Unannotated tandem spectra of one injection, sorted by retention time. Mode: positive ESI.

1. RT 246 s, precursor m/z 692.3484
dominant (above 50% of base peak): 86.0969, 199.1833, 213.0902, 500.7225, 685.2886, 689.8687, 690.3564
major (15-50%): 110.0698, 129.0654, 130.0666, 131.0677, 150.0670, 167.0895, 187.1429, 199.1058, 227.1710, 235.1185, 245.1322, 260.1940, 332.1588, 430.1516, 482.1848, 501.2477, 536.2416, 552.2097, 689.3757, 689.9634, 692.3474

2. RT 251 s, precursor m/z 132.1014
dominant (above 50% of base peak): 86.0962, 132.1034
minor (4-15%): 109.5297, 113.9651

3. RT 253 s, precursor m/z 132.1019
dominant (above 50% of base peak): 86.0971, 132.1050
minor (4-15%): 87.1033

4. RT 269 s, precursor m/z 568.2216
dominant (above 50% of base peak): 429.2286, 527.1990, 545.2123
major (15-50%): 86.0938, 155.1234, 322.1657, 376.2050, 393.2086, 411.2225, 412.2224, 447.2480, 470.2823, 491.1889, 505.2581, 543.2069, 545.1524, 546.2069, 563.2231, 565.3104, 566.3476, 566.3926
minor (4-15%): 223.1289, 291.1756, 430.8325, 439.1761, 448.2589, 512.9280, 564.8154

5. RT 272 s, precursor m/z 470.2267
dominant (above 50% of base peak): 345.1413, 470.2308
major (15-50%): 155.0814, 166.0508, 327.1360, 346.1417
minor (4-15%): 101.0621, 168.0945, 170.0920, 227.0498, 244.1804, 265.1481, 280.2211, 293.2529, 295.1673, 339.1552, 354.1313, 355.2580, 373.1762, 386.6733, 397.2746, 414.3098, 428.2417, 429.2495, 445.2143, 449.1133, 455.9910, 468.2411

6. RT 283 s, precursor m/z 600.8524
dominant (above 50% of base peak): 600.8536
major (15-50%): 143.1155, 148.0037, 157.0971, 187.0706, 212.1406, 244.0905, 301.1155, 311.1733, 339.1515, 355.2555, 357.1774, 400.2122, 426.3098, 428.2062, 454.3118, 500.2084, 504.2762, 527.9360, 535.6966, 547.3199, 554.2413, 556.2390, 576.2522, 594.2736, 597.3235, 598.2615, 599.2980

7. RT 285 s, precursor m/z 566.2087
dominant (above 50% of base peak): 445.2244, 543.1931
major (15-50%): 409.2052, 427.2150, 446.2263, 463.2400, 525.1866, 544.1926
minor (4-15%): 355.2755, 427.1758, 428.2160, 433.2305, 447.2328, 464.2412, 526.1876, 545.1875, 547.1778, 563.3536, 564.3378
trace (below 4%): 86.0994, 159.1191, 215.1743, 311.6736, 353.2507, 407.1831, 449.2189, 543.1201, 566.2042

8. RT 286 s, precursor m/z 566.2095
dominant (above 50% of base peak): 543.1924
major (15-50%): 427.2148, 445.2237, 544.1929
minor (4-15%): 409.2000, 428.2163, 446.2255, 463.2378, 464.2374, 525.1811, 526.1890, 545.1888
trace (below 4%): 371.2573, 391.2828, 407.1841, 410.2005, 433.2362, 447.2362, 465.2443, 543.1163, 546.1915, 563.3584, 566.2020

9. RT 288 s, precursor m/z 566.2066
dominant (above 50% of base peak): 445.2255, 543.1920
major (15-50%): 427.2143, 525.1835, 544.1973
minor (4-15%): 371.2587, 409.2044, 410.2062, 428.2215, 446.2296, 463.2321, 464.2406, 545.1947
trace (below 4%): 283.1050, 407.1909, 411.2319, 427.9333, 429.2115, 447.2256, 525.2703, 546.2010, 563.2235, 563.3160, 563.3533

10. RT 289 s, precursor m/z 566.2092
dominant (above 50% of base peak): 445.2252, 543.1897
major (15-50%): 427.2133, 525.1851, 544.2042
minor (4-15%): 371.2516, 409.2054, 428.2198, 446.2284, 463.2385, 526.1874, 545.1948
trace (below 4%): 147.1093, 168.1042, 199.1467, 351.2303, 373.2816, 391.1922, 400.1736, 444.7047, 498.5720, 502.2093, 518.1664, 543.6772, 546.1833, 551.2604, 563.3603, 564.3029

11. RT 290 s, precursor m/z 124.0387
dominant (above 50% of base peak): 124.0396
minor (4-15%): 123.0536, 123.0916, 124.0883

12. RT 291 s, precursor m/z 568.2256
dominant (above 50% of base peak): 411.2227, 545.2076
major (15-50%): 393.2089, 412.2214, 429.2296, 445.2246, 447.2414, 527.1971, 543.1880, 546.2114
minor (4-15%): 355.2646, 394.2121, 409.2083, 413.2224, 427.2140, 430.2346, 448.2440, 463.2415, 465.2585, 491.1819, 492.1783, 509.1894, 510.1878, 525.1833, 528.2000, 529.1872, 544.1940, 547.2189

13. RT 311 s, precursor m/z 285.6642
dominant (above 50% of base peak): 224.1247, 242.1336, 251.1386, 260.1452, 272.1543
major (15-50%): 196.1118, 200.1166, 206.1164, 215.1174, 233.1295, 236.1358, 245.1371, 254.1453, 263.1494, 271.1154
minor (4-15%): 143.0562, 145.1005, 147.1105, 166.0769, 183.1173, 185.1339, 191.1020, 203.0594, 205.0964, 211.1176, 251.0941, 262.1253, 262.8360

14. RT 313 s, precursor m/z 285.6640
dominant (above 50% of base peak): 224.1226, 233.1291, 251.1400, 260.1444, 263.1492, 272.1557
major (15-50%): 185.0833, 206.1145, 215.1139, 242.1341, 269.1036, 269.1506, 274.1567, 283.1597
minor (4-15%): 118.0560, 169.1030, 175.0260, 175.1080, 185.0453, 196.0955, 196.1125, 203.0986, 205.0509, 205.1049, 236.1236, 241.1871, 253.8692, 254.1544

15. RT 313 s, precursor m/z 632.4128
dominant (above 50% of base peak): 355.2626, 373.2730, 447.2444, 632.4164
major (15-50%): 411.2219, 429.2298, 448.2470, 465.2515, 483.2627, 605.9136
minor (4-15%): 121.1023, 159.1151, 173.1343, 177.1239, 193.0944, 199.1461, 246.1551, 247.1697, 337.2510, 356.2650, 374.2647, 391.2756, 393.2105, 430.2357, 463.2310, 466.2540, 614.3824, 615.4033

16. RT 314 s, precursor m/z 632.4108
dominant (above 50% of base peak): 355.2601, 373.2742, 411.2231, 447.2394, 632.4130
major (15-50%): 159.1158, 199.1488, 356.2648, 374.2762, 393.2104, 429.2302, 430.2307, 445.2217, 448.2510, 465.2481, 466.2517, 483.2636, 605.3930, 614.4028, 614.8992
minor (4-15%): 136.1242, 177.1201, 213.1592, 235.0995, 449.2472, 463.2364, 464.2405, 484.2757

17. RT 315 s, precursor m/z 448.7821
dominant (above 50% of base peak): 355.2637, 410.2585, 447.2380
major (15-50%): 356.2711, 373.2747, 411.2238, 414.3032, 419.2639, 419.7601, 429.2284, 437.2749
minor (4-15%): 131.0831, 133.1015, 159.1131, 185.1346, 207.1336, 250.2249, 374.2831, 392.2822, 401.7577, 409.2485, 410.7598, 412.2289, 413.2950, 428.2603, 430.2478, 437.7688, 446.2793

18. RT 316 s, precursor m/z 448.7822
dominant (above 50% of base peak): 373.2715, 410.2572, 411.2220, 429.2317, 437.2705, 447.2428
major (15-50%): 145.0997, 355.2585, 392.2450, 401.2528, 410.7542, 412.2273, 419.2628, 419.7679, 428.2698, 429.3014, 430.2388
minor (4-15%): 157.1003, 171.1145, 185.1334, 209.1318, 228.1173, 259.1598, 385.2530, 392.7532, 401.7444, 412.2951, 437.7703

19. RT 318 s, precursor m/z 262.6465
dominant (above 50% of base peak): 241.1266, 250.1334
major (15-50%): 215.1226, 223.1174, 224.1226, 232.1216, 251.1366
minor (4-15%): 115.0545, 119.0866, 152.0635, 153.0070, 155.0930, 162.0351, 169.0953, 178.0900, 187.0999, 191.0761, 196.0946, 201.0464, 206.1101, 209.1330, 214.0984, 233.1276, 241.3051, 245.1858, 253.1369, 259.1365, 261.1284

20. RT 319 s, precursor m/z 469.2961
dominant (above 50% of base peak): 355.2634, 429.2587, 437.2734, 447.2389, 465.2508
major (15-50%): 356.2665, 373.2725, 391.2835, 401.2498, 410.2600, 410.7603, 419.2680, 420.2623, 428.2708, 430.2545, 431.2772, 437.7734, 448.2457, 466.2599
minor (4-15%): 161.1314, 195.1390, 374.2794, 411.2177, 419.7643, 427.2662, 435.2382, 445.2321, 446.7788

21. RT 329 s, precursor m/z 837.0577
dominant (above 50% of base peak): 431.2761
major (15-50%): 429.2601, 432.2799, 632.4102, 632.9155
minor (4-15%): 355.2595, 373.2743, 391.2830, 426.3221, 447.2402, 633.4171
trace (below 4%): 353.2439, 356.2663, 371.2610, 374.2760, 389.2635, 427.3229, 430.2595, 433.2902, 448.2461, 449.2917, 465.2485, 631.9075, 633.9230, 634.4181

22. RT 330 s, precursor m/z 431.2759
dominant (above 50% of base peak): 431.2745
major (15-50%): 355.2581, 429.2581
minor (4-15%): 86.0963, 135.0839, 147.1160, 159.1146, 164.9144, 169.0990, 191.0689, 279.2144, 295.0995, 357.2397, 373.2698, 374.2753
trace (below 4%): 166.1091, 173.0970, 173.1307, 175.1503, 184.0699, 191.1317, 205.1493, 259.0862, 311.7773, 313.2296, 358.1058, 369.2437, 405.2359

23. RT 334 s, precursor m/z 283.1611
dominant (above 50% of base peak): 215.1153, 224.1262, 233.1281, 241.1273
major (15-50%): 131.0843, 140.9928, 155.0545, 171.0821, 187.1464, 189.1759, 223.1101, 232.1229, 250.1289, 251.1353, 253.1412, 260.1449, 261.8327, 262.1140, 262.8266, 263.1512, 271.1551, 273.1171, 274.1509, 277.1064
minor (4-15%): 147.1186, 151.1121, 171.1147, 203.1041

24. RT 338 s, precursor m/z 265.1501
dominant (above 50% of base peak): 224.1230, 233.1279, 241.1257, 242.1345
major (15-50%): 191.1079, 206.1116, 214.1089, 215.1183, 223.1181, 232.1200, 251.1387, 254.1443, 263.1430
minor (4-15%): 120.0934, 123.0131, 131.0052, 131.9880, 149.0926, 177.0797, 185.0897, 193.0900, 197.1212, 202.1067, 205.1053, 215.0882, 239.9246, 249.1268, 253.1428

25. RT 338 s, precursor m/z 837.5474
dominant (above 50% of base peak): 429.2603
major (15-50%): 430.2630, 431.2755
minor (4-15%): 373.2740, 374.2744, 432.2784, 449.2892, 835.5289, 837.5493
trace (below 4%): 354.2501, 355.2610, 371.2505, 409.2918, 447.2664, 450.2863, 465.2478, 630.3998, 631.9058, 632.4156, 632.9257, 835.6150

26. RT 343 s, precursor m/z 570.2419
dominant (above 50% of base peak): 511.2049
major (15-50%): 201.1595, 355.2581, 431.2441, 527.1862, 529.2130, 547.2317
minor (4-15%): 143.0272, 184.1116, 249.1570, 273.1293, 287.1307, 309.1460, 319.0524, 323.1489, 373.2762, 395.2366, 413.2436, 414.2349, 493.1888, 499.3030, 505.2946, 509.1506, 509.1810, 512.2040, 528.0091, 530.2137, 545.1937

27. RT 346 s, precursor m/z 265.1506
dominant (above 50% of base peak): 224.1252, 233.1293, 242.1351
major (15-50%): 169.0687, 206.1109, 215.1165, 254.1408
minor (4-15%): 148.1226, 170.0769, 175.0285, 176.0772, 177.0882, 187.0888, 189.0847, 196.0926, 197.0974, 197.1329, 201.1649, 205.0985, 208.1147, 214.1059, 223.1156, 225.1295, 229.0732, 234.1300, 245.1364, 251.1384, 263.1519

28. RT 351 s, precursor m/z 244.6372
dominant (above 50% of base peak): 224.1233, 233.1298, 242.1348
major (15-50%): 215.1183
minor (4-15%): 81.0737, 170.0778, 183.0844, 184.0928, 187.0857, 197.1023, 206.1113, 234.1309
trace (below 4%): 107.0877, 131.0880, 144.1190, 147.1160, 169.1011, 174.0962, 175.0260, 176.0805, 177.0831, 194.2123, 203.1044, 212.1121, 221.0900, 233.0800, 243.0927, 243.1353

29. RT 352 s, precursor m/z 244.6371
dominant (above 50% of base peak): 233.1289, 242.1341
major (15-50%): 224.1238
minor (4-15%): 81.0703, 107.0871, 143.0834, 144.0939, 145.1010, 170.0745, 178.0751, 197.1043, 215.1162, 234.1206, 243.1317
trace (below 4%): 110.9748, 137.0526, 147.1151, 159.1126, 161.0719, 176.0755, 183.0849, 188.0859, 190.0880, 199.0574, 206.1138, 224.0862, 224.8567, 242.0840

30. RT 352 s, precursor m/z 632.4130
dominant (above 50% of base peak): 355.2612, 465.2524, 632.4133
major (15-50%): 356.2665, 373.2747, 429.2290, 447.2430
minor (4-15%): 145.1015, 213.1615, 393.2159, 394.2138, 411.2219, 412.2217, 437.2721, 448.2470, 466.2549, 483.2613, 614.4008, 614.8954, 623.4121, 623.9057, 624.4166
trace (below 4%): 135.1189, 161.1295, 273.1810, 337.2535, 428.2699, 484.2613

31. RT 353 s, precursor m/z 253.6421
dominant (above 50% of base peak): 224.1250, 233.1277, 242.1354
major (15-50%): 251.1396
minor (4-15%): 81.0687, 104.1067, 119.0880, 131.0900, 140.0733, 141.0375, 145.1026, 159.0324, 163.0537, 163.0699, 167.0489, 168.9967, 173.0271, 200.1620, 203.0842, 204.1374, 206.1180, 225.1294, 225.1700, 231.0681, 239.1486, 242.0814, 243.1387, 244.1166

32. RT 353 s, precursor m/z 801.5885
dominant (above 50% of base peak): 355.2615, 373.2720
major (15-50%): 356.2663
minor (4-15%): 245.1522, 357.2727, 374.2763, 391.2835
trace (below 4%): 213.1608, 254.2014, 337.2532, 375.2785, 392.2867

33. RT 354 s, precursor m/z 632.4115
dominant (above 50% of base peak): 355.2621, 632.4109
major (15-50%): 356.2665, 373.2725, 447.2415, 465.2521, 623.4080
minor (4-15%): 161.1345, 227.1449, 245.1570, 319.2391, 337.2532, 393.2122, 411.2187, 429.2328, 430.2332, 448.2447, 466.2512, 483.2656, 623.9131, 624.4122
trace (below 4%): 145.1040, 175.1464, 213.1686, 419.7588, 428.2719, 428.7651, 614.9072

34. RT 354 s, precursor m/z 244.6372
dominant (above 50% of base peak): 233.1293, 242.1339
major (15-50%): 224.1240
minor (4-15%): 145.1013, 206.1129, 215.1208
trace (below 4%): 117.0689, 124.0873, 129.0674, 147.1142, 149.0315, 159.1212, 170.0821, 243.0825, 243.1147

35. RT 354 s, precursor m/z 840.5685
dominant (above 50% of base peak): 431.2765
major (15-50%): 432.2794
minor (4-15%): 355.2619, 356.2643, 373.2743, 449.2893, 465.2527, 632.9153, 840.5637
trace (below 4%): 357.2720, 374.2767, 433.2810, 447.2434, 466.2532, 632.4118

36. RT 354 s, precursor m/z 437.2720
dominant (above 50% of base peak): 355.2607
major (15-50%): 145.1001, 201.1593, 212.1494, 239.1805, 317.1719, 356.2615, 358.2915, 400.7372, 409.1789, 427.1875, 428.2733, 429.2258
minor (4-15%): 107.0847, 147.1172, 211.1538, 213.1640, 233.1838, 244.1461, 254.1996, 257.2207, 279.0233, 279.1401, 289.0514, 305.1123, 387.2223, 390.1325, 435.2886

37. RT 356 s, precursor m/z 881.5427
dominant (above 50% of base peak): 355.2614, 373.2729
major (15-50%): 356.2669, 374.2757, 470.3447, 632.4152, 783.5899
minor (4-15%): 159.1117, 245.1540, 275.2014, 357.2708, 391.2854, 409.2962, 429.2285, 447.2385, 465.2541, 632.9298, 784.5864, 855.5322
trace (below 4%): 211.1414, 247.1669, 461.2319, 466.2518, 471.3431, 635.0050, 785.6041, 817.5827, 836.5529

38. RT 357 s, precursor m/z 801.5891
dominant (above 50% of base peak): 355.2617, 373.2728
major (15-50%): 356.2650
minor (4-15%): 213.1627, 245.1543, 337.2478, 357.2726, 374.2745, 375.2779, 391.2821, 392.2861, 801.5901
trace (below 4%): 147.1172, 159.1164, 161.1355, 199.1493, 227.1778, 247.1681, 255.2097, 259.1697, 273.1808, 409.2924

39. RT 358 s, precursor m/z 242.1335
dominant (above 50% of base peak): 233.1286
major (15-50%): 170.0765, 224.1196, 242.1313
minor (4-15%): 107.0875, 117.0277, 147.0723, 155.0577, 171.1078, 183.0887, 183.1208, 186.0975, 195.0652, 205.0509, 206.0962, 215.1034, 215.1271, 218.0793, 223.1142, 224.0885, 230.1297
trace (below 4%): 106.0631, 189.0937, 209.0838

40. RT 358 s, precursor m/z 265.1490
dominant (above 50% of base peak): 233.1290, 242.1324
major (15-50%): 183.0854, 215.1240, 224.1230, 251.1391, 263.1476
minor (4-15%): 81.0747, 97.9942, 165.0983, 174.0952, 178.0929, 195.1032, 203.1003, 204.1374, 208.1031, 216.1295, 218.0477, 223.1128, 225.1301, 226.0288, 227.1251, 230.0485, 234.1341, 238.0833, 243.7535, 253.8295, 254.1410

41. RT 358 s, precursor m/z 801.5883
dominant (above 50% of base peak): 355.2623, 373.2730
major (15-50%): 356.2652, 374.2762
minor (4-15%): 213.1625, 337.2506, 357.2765, 391.2848, 409.2932
trace (below 4%): 185.1317, 199.1469, 227.1417, 227.1774, 245.1524, 254.2013, 353.2455, 358.2778, 371.2555, 375.2809, 389.2665, 392.2883, 410.3294, 801.5926

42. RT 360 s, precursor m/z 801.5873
dominant (above 50% of base peak): 355.2621, 373.2729
major (15-50%): 353.2475, 356.2662, 357.2778, 371.2560, 391.2812
minor (4-15%): 337.2541, 358.2819, 374.2782, 389.2667, 392.2856, 409.2952, 410.3257, 413.2323, 415.2820, 449.2601, 801.5949
trace (below 4%): 181.1231, 195.1366, 245.1554, 255.2115, 335.2375, 375.2890, 390.2763, 407.2806, 431.2451, 783.5844

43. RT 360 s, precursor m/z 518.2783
dominant (above 50% of base peak): 467.2672, 495.2634
major (15-50%): 395.2230, 413.2353, 431.2444, 432.2487, 449.2549, 468.2681
minor (4-15%): 124.0389, 396.2279, 414.2390, 450.2613, 477.2588, 496.2653
trace (below 4%): 323.1688, 357.2752, 451.2653, 469.2639, 470.2660, 478.2678, 485.2793, 490.2826, 497.2672, 499.2702

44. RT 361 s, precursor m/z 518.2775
dominant (above 50% of base peak): 413.2335, 431.2472, 449.2532, 467.2673, 495.2635
major (15-50%): 395.2258, 432.2494, 450.2599, 468.2737, 496.2709
minor (4-15%): 341.1770, 347.2089, 363.2239, 396.2264, 414.2423, 431.1573, 433.2572, 450.2176, 469.2732, 477.2142, 477.2539, 478.2616, 485.2733, 490.2775, 497.2720, 513.2708, 516.3336
trace (below 4%): 421.1786

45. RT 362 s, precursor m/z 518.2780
dominant (above 50% of base peak): 413.2375, 431.2434, 449.2559, 467.2687, 495.2614
major (15-50%): 414.2387, 432.2490, 450.2633, 468.2711, 477.2471
minor (4-15%): 124.0403, 125.0325, 357.2679, 377.2188, 395.2248, 469.2704, 478.2584, 490.2896, 495.2165, 496.2681, 497.2718, 513.2780
trace (below 4%): 142.0659, 152.0403, 283.1201, 451.2605, 498.4897, 507.4950

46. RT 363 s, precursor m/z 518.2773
dominant (above 50% of base peak): 431.2454, 449.2592, 467.2664, 495.2585
major (15-50%): 395.2242, 413.2370, 432.2477, 450.2640, 468.2691
minor (4-15%): 159.1149, 359.1827, 396.2219, 411.2155, 414.2518, 415.2408, 435.2459, 453.2638, 469.2737, 477.2488, 485.2790, 496.2648, 497.2837, 516.2801, 516.3228
trace (below 4%): 125.0329, 180.0982, 317.1360, 495.1978

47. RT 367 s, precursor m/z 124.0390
dominant (above 50% of base peak): 124.0387
major (15-50%): 123.0571
minor (4-15%): 123.0381, 124.0932

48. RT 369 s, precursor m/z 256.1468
dominant (above 50% of base peak): 81.0732, 125.0969, 147.1167, 175.1516, 198.1122, 216.1240, 224.1242, 242.1355, 245.1361, 254.1444
major (15-50%): 83.0851, 109.1012, 119.0835, 131.0844, 169.0812, 175.0421, 179.0122, 183.1050, 206.0907, 217.0890, 221.0616, 233.1293, 235.1260, 236.1487, 237.1396, 240.2227, 243.1401, 253.7504

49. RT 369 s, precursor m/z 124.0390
dominant (above 50% of base peak): 124.0381
minor (4-15%): 84.0563

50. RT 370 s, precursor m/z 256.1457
dominant (above 50% of base peak): 215.1169, 233.1262, 234.1385, 245.1385, 254.1422
major (15-50%): 83.0846, 85.0542, 133.0439, 144.0628, 145.0208, 159.1195, 175.1104, 176.0894, 178.0258, 178.0813, 182.0916, 194.0955, 195.1387, 196.1091, 215.1931, 217.1299, 224.1264, 232.1311, 234.0415, 242.1317, 243.1412, 245.0889, 254.1794

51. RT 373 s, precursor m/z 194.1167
dominant (above 50% of base peak): 194.1147
minor (4-15%): 83.0620, 91.0519, 135.0403, 170.9481, 190.9892

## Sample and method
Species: Mus musculus
MS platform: maXis
Preparation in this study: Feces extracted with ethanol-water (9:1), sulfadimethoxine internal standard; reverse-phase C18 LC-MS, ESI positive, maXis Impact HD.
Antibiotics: none
Treatment: high-fat diet
Health: T1d, NASH driven HCC
Material: feces
Strain: C57Bl/6
Genotype: Pigr knockout
Time: 6 months
Extract: ethanol-water (9:1)
Method: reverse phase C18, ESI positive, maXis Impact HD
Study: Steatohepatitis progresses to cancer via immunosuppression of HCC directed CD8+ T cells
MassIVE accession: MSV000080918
